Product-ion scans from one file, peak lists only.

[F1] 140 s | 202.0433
vs (>50%) | 202.0433
m (4-15%) | 175.0325
